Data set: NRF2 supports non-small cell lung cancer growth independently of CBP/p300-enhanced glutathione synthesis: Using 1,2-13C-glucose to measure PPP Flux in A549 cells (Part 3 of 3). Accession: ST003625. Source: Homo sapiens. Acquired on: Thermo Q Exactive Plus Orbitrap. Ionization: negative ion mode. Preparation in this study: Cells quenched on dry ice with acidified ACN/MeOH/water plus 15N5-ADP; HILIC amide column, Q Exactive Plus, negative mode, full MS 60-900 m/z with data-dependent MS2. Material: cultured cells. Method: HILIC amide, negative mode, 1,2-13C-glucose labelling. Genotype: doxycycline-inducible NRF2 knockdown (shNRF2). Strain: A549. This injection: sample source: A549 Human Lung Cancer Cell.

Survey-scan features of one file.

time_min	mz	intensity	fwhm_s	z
4.56	418.028	1.4e6	2	-
4.56	418.050	5.9e5	2	-
4.56	95.980	4.6e5	5	-
4.56	706.070	4.5e5	3	-
4.56	64.228	4.1e5	1	-
4.56	319.022	4.0e5	2	-
4.57	396.046	2.3e6	2	1
4.57	315.081	1.8e6	2	-
4.57	519.076	1.4e6	2	1
4.57	662.053	1.4e6	3	-
4.57	497.094	9.5e5	1	-
4.57	401.025	7.4e5	2	-
4.57	521.082	6.6e5	1	-
4.57	625.067	6.1e5	1	-
4.57	543.065	5.8e5	2	-
4.57	336.047	5.7e5	2	-
4.57	102.055	5.2e6	2	-
4.57	128.034	5.0e6	2	1
4.57	359.045	2.5e6	2	1
4.57	523.051	2.5e6	2	1
4.57	337.063	2.1e6	2	-
4.57	441.048	1.8e6	2	1
4.57	605.055	1.7e6	2	1
4.57	361.052	1.4e6	2	-
4.57	103.058	1.2e6	2	-
4.57	525.058	1.0e6	2	-
4.57	687.058	1.0e6	2	-
4.57	443.055	9.5e5	2	-
4.57	317.088	9.2e5	1	-
4.57	214.048	8.4e5	3	-
4.57	689.064	7.8e5	1	-
4.57	172.040	7.5e5	2	-
4.57	492.065	6.8e5	2	-
4.57	144.023	4.2e5	5	-
4.58	236.015	3.4e6	2	1
4.58	742.050	1.9e6	3	1
4.58	564.028	1.8e6	3	1
4.58	339.070	8.5e5	2	-
4.58	316.084	7.5e5	1	-
4.58	607.061	6.7e5	2	-
